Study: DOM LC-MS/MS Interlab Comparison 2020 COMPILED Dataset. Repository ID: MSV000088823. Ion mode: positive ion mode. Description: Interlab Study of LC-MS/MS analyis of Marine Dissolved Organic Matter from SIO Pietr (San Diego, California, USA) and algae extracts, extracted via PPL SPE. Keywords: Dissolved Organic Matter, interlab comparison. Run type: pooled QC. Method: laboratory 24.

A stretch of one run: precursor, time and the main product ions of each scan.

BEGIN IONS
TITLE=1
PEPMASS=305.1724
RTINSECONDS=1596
305.1729 100
68.9676 4
55.9313 4
END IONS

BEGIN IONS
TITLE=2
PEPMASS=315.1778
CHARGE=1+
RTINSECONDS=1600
315.1779 100
229.8034 3
84.0136 3
END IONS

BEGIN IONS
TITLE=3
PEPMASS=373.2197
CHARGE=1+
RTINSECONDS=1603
373.2197 100
217.7791 15
294.7463 5
201.8566 5
150.1960 5
65.0475 4
232.1701 4
54.0247 4
99.1348 4
END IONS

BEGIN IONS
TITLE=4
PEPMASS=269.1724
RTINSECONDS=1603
269.1725 100
169.0475 10
150.0541 8
247.9967 8
89.9466 8
184.1038 7
61.9716 6
END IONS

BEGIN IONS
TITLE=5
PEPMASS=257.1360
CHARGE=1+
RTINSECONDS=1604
257.1361 100
215.1839 17
95.0464 3
152.0748 3
END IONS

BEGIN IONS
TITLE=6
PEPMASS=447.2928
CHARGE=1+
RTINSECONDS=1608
447.2925 100
149.0232 14
80.9290 7
328.9922 6
189.8822 6
176.9878 6
223.2810 6
105.9954 6
END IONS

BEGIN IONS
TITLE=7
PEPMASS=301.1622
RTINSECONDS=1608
301.1622 100
58.9657 7
189.8871 7
244.2916 7
END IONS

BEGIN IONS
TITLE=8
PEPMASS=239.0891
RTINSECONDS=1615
239.0901 100
225.2550 6
74.0657 6
85.0698 5
END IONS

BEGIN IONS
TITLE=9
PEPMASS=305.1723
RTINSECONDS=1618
305.1731 100
160.8258 5
129.0697 5
110.1035 5
300.7406 5
111.0715 4
END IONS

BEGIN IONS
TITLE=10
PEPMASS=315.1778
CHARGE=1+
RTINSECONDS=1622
315.1779 100
191.2365 3
62.0208 3
165.8037 3
86.8924 3
END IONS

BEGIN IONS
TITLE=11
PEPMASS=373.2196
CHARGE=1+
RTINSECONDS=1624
373.2198 100
217.7810 15
217.7697 8
138.1803 6
218.1908 5
337.7409 5
175.9945 4
224.1810 4
69.9437 4
116.9221 4
END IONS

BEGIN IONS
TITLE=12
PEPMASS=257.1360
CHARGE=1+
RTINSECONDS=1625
257.1362 100
66.9514 2
113.0342 2
56.0882 2
END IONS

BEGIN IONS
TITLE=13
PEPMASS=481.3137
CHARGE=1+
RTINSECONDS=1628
481.3141 100
421.2924 21
302.8478 6
92.9707 6
398.3769 6
72.8758 5
END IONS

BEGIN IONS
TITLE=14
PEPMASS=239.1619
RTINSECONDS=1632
239.1618 100
149.9282 25
89.0596 24
155.0632 22
201.1040 21
91.0139 19
END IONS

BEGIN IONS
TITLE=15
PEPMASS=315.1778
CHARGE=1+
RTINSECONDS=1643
315.1778 100
215.0960 19
157.0761 3
136.9488 3
150.9337 3
155.8699 3
270.7022 3
142.0080 3
85.1085 3
171.9835 3
END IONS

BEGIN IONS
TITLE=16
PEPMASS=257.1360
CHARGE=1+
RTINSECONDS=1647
257.1361 100
216.0525 16
158.0757 3
END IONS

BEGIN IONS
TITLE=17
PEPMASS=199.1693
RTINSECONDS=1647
111.1168 100
69.0700 63
199.1699 23
74.0965 17
54.9022 13
END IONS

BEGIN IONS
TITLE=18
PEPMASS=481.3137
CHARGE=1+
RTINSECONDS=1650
481.3145 100
421.2926 21
228.8140 8
176.8004 7
214.8182 7
END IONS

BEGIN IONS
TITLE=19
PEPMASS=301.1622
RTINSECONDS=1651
301.1622 100
104.9667 7
74.0872 5
END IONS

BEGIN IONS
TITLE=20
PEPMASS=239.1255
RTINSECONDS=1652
239.1262 100
142.8680 43
108.0276 39
92.0821 32
END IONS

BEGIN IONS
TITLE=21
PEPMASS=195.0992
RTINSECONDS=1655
195.0992 100
89.0597 87
138.0662 82
163.0391 45
133.0860 39
179.1063 33
115.1004 28
84.8793 24
END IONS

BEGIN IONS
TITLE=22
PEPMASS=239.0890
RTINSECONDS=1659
239.0899 100
219.1783 11
177.1634 6
END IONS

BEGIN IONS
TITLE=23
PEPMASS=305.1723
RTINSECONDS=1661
305.1732 100
217.1430 15
287.2486 5
241.1958 5
57.9380 5
213.1950 5
END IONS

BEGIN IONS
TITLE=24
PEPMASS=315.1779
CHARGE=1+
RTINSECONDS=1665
315.1779 100
215.0967 19
183.8972 3
170.0057 3
153.0821 3
248.9567 2
205.0575 2
66.0453 2
END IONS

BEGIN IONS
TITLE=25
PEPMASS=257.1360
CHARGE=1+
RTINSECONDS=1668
257.1361 100
217.0649 11
157.0144 4
101.9506 3
54.0232 2
END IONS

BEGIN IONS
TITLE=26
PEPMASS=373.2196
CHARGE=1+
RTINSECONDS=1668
373.2197 100
129.1569 4
91.0574 4
83.0207 4
54.0010 3
END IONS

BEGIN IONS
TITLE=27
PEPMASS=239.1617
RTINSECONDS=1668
239.1621 100
204.0178 20
100.1119 18
136.8302 18
209.0603 18
189.9489 18
145.9714 18
77.0114 17
164.7935 17
128.1386 16
END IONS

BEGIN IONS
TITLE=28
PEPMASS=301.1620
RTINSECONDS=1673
301.1623 100
185.0331 7
116.9574 6
END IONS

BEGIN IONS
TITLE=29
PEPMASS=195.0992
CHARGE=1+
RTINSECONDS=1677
195.0992 100
138.0663 80
89.0597 66
130.8997 39
150.1965 38
52.9981 24
END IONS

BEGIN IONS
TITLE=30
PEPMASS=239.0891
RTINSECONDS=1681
239.0901 100
219.1919 14
219.1813 6
190.0599 6
91.9494 5
59.9420 5
END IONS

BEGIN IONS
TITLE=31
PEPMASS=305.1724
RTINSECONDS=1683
305.1730 100
134.8687 6
158.1659 6
171.0985 6
153.1546 6
276.1230 6
54.9325 5
135.1563 5
150.1665 5
69.0775 5
END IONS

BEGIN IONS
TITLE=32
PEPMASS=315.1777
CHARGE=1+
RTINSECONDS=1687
315.1779 100
215.1014 18
299.9107 3
82.9331 3
122.0229 3
157.1557 3
137.8227 3
248.2055 3
53.0780 3
99.1194 3
END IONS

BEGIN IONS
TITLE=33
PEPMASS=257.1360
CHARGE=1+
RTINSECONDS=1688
257.1362 100
216.2507 12
160.9123 4
128.9281 3
235.9876 3
195.8147 3
62.0340 3
END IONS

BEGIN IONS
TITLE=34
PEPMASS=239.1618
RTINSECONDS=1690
239.1615 100
110.1505 44
113.8688 43
87.0436 37
69.0981 37
101.0674 36
116.0784 35
55.9369 31
END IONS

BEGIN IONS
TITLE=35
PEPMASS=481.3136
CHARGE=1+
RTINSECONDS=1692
481.3139 100
421.2921 30
279.8607 6
411.3636 5
81.0199 5
END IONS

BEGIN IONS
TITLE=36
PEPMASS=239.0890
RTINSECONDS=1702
239.0899 100
219.1898 12
137.9749 5
132.9650 5
70.0013 5
83.9419 5
END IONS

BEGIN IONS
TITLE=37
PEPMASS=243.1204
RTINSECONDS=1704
243.1206 100
215.6881 25
215.6755 9
158.5324 7
99.4198 7
131.4445 6
108.4809 6
71.1187 6
74.8437 6
105.4831 6
END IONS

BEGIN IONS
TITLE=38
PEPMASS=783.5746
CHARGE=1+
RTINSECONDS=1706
393.2977 100
413.2665 44
473.5070 5
272.8429 5
401.2012 5
221.9852 4
90.9351 4
260.0399 4
363.1413 4
END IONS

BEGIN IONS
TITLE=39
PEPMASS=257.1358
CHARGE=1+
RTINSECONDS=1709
257.1361 100
216.9740 11
66.9777 4
127.0110 3
68.0553 3
END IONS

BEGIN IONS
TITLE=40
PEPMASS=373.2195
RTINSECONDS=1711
373.2196 100
217.1444 14
205.7675 5
131.0066 5
143.9578 4
100.0566 4
84.0364 4
62.9079 3
END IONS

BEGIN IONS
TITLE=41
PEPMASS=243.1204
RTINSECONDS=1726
243.1207 100
219.8812 11
149.8071 5
164.9468 5
101.9027 5
198.8241 4
118.9071 4
168.0826 4
143.9091 4
END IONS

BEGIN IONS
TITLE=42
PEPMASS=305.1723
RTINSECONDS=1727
305.1729 100
193.2467 7
293.1292 6
253.8064 5
158.1619 5
END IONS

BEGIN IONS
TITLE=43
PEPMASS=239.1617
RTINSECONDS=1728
239.1618 100
140.0065 37
187.7944 36
221.8017 35
123.8769 34
END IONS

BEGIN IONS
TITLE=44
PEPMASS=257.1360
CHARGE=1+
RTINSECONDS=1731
257.1362 100
166.0648 3
157.2004 3
142.1325 3
226.0244 3
53.0578 3
61.0682 3
53.9329 2
END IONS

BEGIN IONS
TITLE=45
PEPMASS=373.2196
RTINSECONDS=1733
373.2198 100
217.1427 14
247.9952 6
115.8376 5
101.0970 5
203.7820 4
330.3524 4
155.1105 4
340.0154 4
87.9236 4
END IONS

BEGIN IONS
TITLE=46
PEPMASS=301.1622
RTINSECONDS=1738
301.1623 100
219.2656 20
169.9994 8
165.8458 6
END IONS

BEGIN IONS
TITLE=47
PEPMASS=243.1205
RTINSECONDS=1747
243.1208 100
219.8843 12
139.0266 8
230.8064 7
85.0067 6
END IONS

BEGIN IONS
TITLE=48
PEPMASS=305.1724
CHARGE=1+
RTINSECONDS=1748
305.1729 100
215.8268 21
151.0462 5
116.0811 4
END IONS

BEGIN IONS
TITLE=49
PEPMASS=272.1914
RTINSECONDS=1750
272.1915 100
127.9656 4
87.1021 4
170.0149 4
86.0855 4
52.0680 3
END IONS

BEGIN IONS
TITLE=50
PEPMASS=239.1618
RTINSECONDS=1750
239.1618 100
170.0055 36
87.9276 29
194.8810 28
END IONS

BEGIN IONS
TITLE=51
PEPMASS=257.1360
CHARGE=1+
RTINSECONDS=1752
257.1362 100
216.2430 16
102.0838 4
186.0196 3
60.9358 3
102.9302 3
70.1042 3
54.9335 3
50.9954 3
END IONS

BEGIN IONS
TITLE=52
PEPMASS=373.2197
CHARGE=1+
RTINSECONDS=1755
373.2196 100
217.1455 16
304.1833 5
290.1765 4
140.9061 4
51.9249 4
90.0026 4
347.7367 4
137.9895 4
END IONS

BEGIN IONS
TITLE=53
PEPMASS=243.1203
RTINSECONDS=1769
243.1206 100
141.8203 6
56.9869 5
64.0455 5
END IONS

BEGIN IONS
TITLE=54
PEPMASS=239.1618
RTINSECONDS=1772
239.1621 100
217.1345 41
59.9398 25
123.0418 24
201.0674 24
146.9216 23
75.9871 22
END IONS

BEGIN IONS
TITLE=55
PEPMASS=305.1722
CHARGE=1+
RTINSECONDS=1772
305.1726 100
219.8119 11
111.9729 6
257.2630 6
124.9643 6
66.0208 5
270.0843 5
60.9991 4
END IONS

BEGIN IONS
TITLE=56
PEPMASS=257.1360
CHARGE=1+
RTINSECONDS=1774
257.1361 100
225.2605 3
193.0638 3
190.0893 3
END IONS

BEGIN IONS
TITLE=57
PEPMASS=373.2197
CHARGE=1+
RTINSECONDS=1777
373.2198 100
181.8187 4
81.9792 4
59.9435 3
65.0205 3
END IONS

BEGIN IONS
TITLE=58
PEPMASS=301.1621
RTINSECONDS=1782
301.1618 100
215.1663 25
215.1794 18
255.1560 14
189.0624 8
185.0152 7
62.0048 6
END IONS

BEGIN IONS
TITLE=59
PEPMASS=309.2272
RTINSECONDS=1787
59.0494 100
138.0635 49
137.0605 38
184.9106 36
87.9167 29
END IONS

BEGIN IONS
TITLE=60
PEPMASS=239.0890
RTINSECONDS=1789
239.0898 100
218.2332 7
105.0390 6
230.2041 6
END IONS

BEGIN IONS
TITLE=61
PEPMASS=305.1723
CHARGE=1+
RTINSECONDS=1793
305.1730 100
216.0085 18
255.0816 5
266.8609 5
211.8727 5
246.1138 5
167.9282 5
254.8649 4
END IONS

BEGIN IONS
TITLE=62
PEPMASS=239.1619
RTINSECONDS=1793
239.1620 100
219.8874 60
99.9739 39
110.0063 34
91.9112 33
END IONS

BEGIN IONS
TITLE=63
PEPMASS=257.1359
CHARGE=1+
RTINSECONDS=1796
257.1363 100
216.0553 16
199.1228 4
228.2745 4
193.9381 3
81.8912 3
END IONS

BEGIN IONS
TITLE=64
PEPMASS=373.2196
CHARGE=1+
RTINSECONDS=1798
373.2195 100
199.7769 4
347.2839 4
57.0635 4
167.1079 4
304.1601 4
77.0068 4
313.0130 4
58.0817 4
57.0614 3
END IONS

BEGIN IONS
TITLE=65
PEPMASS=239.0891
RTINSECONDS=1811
239.0900 100
111.0136 7
196.9879 6
70.9814 5
53.0317 5
END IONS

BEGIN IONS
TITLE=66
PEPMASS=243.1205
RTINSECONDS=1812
243.1207 100
89.0359 5
152.1093 5
END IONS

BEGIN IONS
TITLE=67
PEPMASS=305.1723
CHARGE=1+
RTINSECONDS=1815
305.1732 100
216.0182 16
216.0060 13
127.0030 6
80.9390 5
END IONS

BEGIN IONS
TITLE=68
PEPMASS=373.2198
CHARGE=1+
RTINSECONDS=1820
373.2200 100
174.7944 4
60.9238 4
END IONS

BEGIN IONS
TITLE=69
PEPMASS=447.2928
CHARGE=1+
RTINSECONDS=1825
447.2930 100
217.1940 16
149.0235 13
217.2064 11
271.1115 5
95.0180 5
276.9283 5
67.0160 5
END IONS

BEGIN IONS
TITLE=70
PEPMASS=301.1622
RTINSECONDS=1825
301.1624 100
80.0021 6
135.9409 6
51.9052 5
END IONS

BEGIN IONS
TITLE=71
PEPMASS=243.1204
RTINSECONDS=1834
243.1207 100
78.9535 5
83.0301 5
76.9997 5
76.0559 4
END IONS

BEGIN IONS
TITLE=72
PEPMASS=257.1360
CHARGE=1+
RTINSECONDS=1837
257.1360 100
217.1378 11
217.1250 7
169.9949 4
218.1558 4
175.9957 3
END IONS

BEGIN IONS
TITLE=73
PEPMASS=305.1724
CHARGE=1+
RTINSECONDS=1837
305.1727 100
216.0067 18
216.0195 18
83.9769 7
237.7705 7
62.8943 6
264.8786 6
213.2263 6
194.1730 6
54.0315 5
END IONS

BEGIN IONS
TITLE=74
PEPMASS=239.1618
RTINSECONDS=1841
239.1620 100
157.1583 34
150.0332 34
82.0142 32
228.0778 30
155.1573 28
57.0718 28
57.0701 26
50.0089 24
END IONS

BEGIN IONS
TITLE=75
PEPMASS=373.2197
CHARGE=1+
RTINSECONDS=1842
373.2200 100
325.3265 5
316.0107 4
183.0332 4
299.1493 4
146.0976 4
145.9442 4
142.0499 4
91.0820 4
302.2279 4
END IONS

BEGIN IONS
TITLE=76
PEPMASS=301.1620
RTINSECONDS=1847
301.1621 100
255.1570 7
206.8767 7
120.0161 6
53.0433 6
239.1623 6
END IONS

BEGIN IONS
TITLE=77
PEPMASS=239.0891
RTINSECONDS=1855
239.0901 100
113.8679 7
78.9899 6
132.9295 6
71.8957 6
82.0902 6
54.9869 5
END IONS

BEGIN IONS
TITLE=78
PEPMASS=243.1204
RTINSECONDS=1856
243.1206 100
189.8657 5
159.8724 5
124.0554 5
END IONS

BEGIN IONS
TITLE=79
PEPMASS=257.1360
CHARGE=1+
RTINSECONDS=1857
257.1362 100
179.8889 4
125.0572 3
92.0723 3
END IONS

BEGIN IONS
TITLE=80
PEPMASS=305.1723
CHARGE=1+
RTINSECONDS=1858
305.1730 100
216.0193 15
216.0068 10
90.9040 5
85.0931 5
59.9483 5
END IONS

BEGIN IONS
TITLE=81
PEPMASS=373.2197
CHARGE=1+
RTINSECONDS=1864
373.2198 100
304.1798 5
215.8485 4
END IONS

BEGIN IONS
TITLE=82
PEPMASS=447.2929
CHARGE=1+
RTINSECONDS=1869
447.2928 100
217.2107 19
149.0237 11
111.0274 5
354.8897 5
END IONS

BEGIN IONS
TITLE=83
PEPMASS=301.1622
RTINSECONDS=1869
301.1624 100
214.7852 26
214.7983 22
248.0527 6
129.1371 5
57.0785 5
END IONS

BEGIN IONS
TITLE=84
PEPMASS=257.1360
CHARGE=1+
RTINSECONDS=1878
257.1362 100
139.0796 4
137.8605 3
71.0380 3
136.9985 3
78.0810 3
END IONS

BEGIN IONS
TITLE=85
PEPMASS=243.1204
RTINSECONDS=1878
243.1206 100
207.8141 5
221.8991 5
END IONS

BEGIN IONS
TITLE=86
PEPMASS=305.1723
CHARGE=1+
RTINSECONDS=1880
305.1725 100
146.0968 6
73.0967 6
121.9524 5
138.9189 5
185.8974 5
END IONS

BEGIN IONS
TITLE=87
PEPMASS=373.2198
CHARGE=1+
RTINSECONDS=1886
373.2195 100
62.9177 4
201.1528 4
348.9469 4
61.0241 4
125.9823 4
190.8291 4
150.1722 4
160.0254 3
334.3055 3
END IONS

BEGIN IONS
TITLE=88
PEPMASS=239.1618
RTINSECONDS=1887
239.1623 100
220.8498 21
192.8078 17
51.0004 15
END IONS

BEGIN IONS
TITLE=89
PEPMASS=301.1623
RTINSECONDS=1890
301.1624 100
217.1564 28
69.0003 6
105.1316 6
58.9657 6
139.8375 6
END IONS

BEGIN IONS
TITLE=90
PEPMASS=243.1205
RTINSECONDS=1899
243.1208 100
178.8941 4
73.9034 3
END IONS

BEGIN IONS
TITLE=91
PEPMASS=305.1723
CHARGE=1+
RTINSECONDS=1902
305.1729 100
216.0208 27
244.1080 6
201.1242 6
END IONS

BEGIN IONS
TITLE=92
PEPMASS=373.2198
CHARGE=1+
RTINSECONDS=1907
373.2199 100
82.9788 5
137.0077 4
126.9140 4
181.1965 4
END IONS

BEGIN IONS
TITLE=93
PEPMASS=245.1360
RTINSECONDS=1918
245.1363 100
197.9619 8
62.0549 7
56.9724 7
58.9172 7
53.0585 7
53.0598 6
END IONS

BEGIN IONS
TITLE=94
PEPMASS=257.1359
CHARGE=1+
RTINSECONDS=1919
257.1361 100
216.9829 6
215.0490 4
121.1009 3
60.9163 3
131.0938 3
END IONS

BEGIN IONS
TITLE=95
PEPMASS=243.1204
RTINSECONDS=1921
243.1206 100
66.9109 5
146.9813 5
111.0682 5
151.8498 5
73.0053 5
107.0102 5
75.9056 4
52.9070 4
END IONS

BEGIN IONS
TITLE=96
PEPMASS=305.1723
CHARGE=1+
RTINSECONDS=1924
305.1733 100
216.0124 15
216.0250 12
58.9752 6
73.9762 6
185.1142 6
165.2072 5
177.2292 5
56.0194 5
76.9060 5
END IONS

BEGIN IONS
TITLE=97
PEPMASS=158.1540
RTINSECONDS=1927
158.1540 100
102.0914 17
END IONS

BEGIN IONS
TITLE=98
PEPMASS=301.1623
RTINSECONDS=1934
301.1621 100
110.0125 8
249.0355 7
104.1036 7
205.8830 7
93.1077 6
87.0068 6
255.7825 6
78.0716 6
81.0301 6
END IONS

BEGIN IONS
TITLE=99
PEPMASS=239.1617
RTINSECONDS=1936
239.1622 100
218.8441 36
236.2173 27
181.9845 25
61.8967 24
61.9813 22
END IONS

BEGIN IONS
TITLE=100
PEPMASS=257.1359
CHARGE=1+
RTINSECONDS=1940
257.1360 100
216.9731 11
254.2758 4
150.0699 4
79.8862 3
58.9812 3
END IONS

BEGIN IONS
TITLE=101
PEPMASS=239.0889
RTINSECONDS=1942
239.0898 100
219.1941 16
65.9731 7
189.9559 6
220.9531 6
END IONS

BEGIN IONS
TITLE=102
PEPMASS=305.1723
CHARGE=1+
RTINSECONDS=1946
305.1728 100
216.0139 20
216.0264 11
121.8671 5
71.8904 5
110.8406 5
129.8918 5
END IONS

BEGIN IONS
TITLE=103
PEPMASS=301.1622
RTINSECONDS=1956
301.1621 100
97.9259 7
61.9989 6
67.0769 6
END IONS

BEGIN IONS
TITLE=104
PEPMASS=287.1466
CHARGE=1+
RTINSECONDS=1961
287.1465 100
111.1170 14
69.0700 14
132.8797 8
157.0587 8
82.8800 8
181.9228 7
54.9320 7
END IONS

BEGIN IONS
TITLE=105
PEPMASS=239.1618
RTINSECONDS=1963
239.1621 100
129.9308 30
109.0973 26
END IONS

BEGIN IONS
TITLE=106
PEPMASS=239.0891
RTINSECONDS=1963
239.0900 100
77.9890 6
129.8578 6
132.0081 6
73.8778 5
END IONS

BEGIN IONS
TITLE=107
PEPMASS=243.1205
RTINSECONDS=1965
243.1205 100
121.1006 4
175.0123 4
60.9549 4
168.1847 4
96.1169 4
END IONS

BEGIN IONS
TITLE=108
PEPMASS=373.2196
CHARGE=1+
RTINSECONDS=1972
373.2198 100
217.7518 13
90.8935 4
200.7634 4
151.0935 4
162.1517 4
79.9346 4
61.9005 3
66.0470 3
END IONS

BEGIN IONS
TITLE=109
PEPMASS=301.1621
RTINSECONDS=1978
301.1623 100
255.1563 11
179.0772 7
138.0179 6
117.9858 6
68.0241 6
183.1378 6
138.9427 6
83.9015 6
77.9512 5
END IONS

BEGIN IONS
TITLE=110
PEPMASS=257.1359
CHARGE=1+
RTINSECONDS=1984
257.1360 100
216.9799 7
250.7926 3
169.1224 3
146.1602 2
236.2406 2
101.9661 2
75.9805 2
END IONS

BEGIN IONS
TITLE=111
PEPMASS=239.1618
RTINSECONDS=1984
239.1626 100
79.9115 35
END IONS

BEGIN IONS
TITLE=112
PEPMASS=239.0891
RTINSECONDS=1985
239.0895 100
219.2016 11
116.9205 5
120.9160 5
END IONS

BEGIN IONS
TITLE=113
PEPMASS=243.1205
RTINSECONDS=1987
243.1205 100
159.8634 5
78.8887 4
81.9744 4
END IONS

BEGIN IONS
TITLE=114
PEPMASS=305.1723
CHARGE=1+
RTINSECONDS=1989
305.1729 100
215.1796 35
175.0800 6
107.0779 5
102.9424 5
105.9511 4
64.9112 4
79.9432 4
END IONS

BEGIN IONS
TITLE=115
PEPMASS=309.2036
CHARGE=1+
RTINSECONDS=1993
309.2039 100
59.0494 14
291.9984 8
111.9802 7
248.9418 7
69.9672 6
83.9897 6
END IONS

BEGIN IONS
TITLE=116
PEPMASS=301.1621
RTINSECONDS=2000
301.1620 100
219.8215 9
102.9635 8
111.0300 7
119.9392 7
195.9083 6
END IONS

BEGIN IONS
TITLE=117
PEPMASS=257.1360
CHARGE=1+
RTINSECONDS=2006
257.1362 100
216.9823 11
252.8238 3
149.8379 3
85.0648 3
62.9056 3
END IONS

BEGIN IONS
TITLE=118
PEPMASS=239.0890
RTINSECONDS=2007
239.0898 100
219.1991 12
111.8752 5
168.1352 5
209.8279 5
199.8030 5
154.1025 5
116.8433 5
159.9525 5
91.9793 4
END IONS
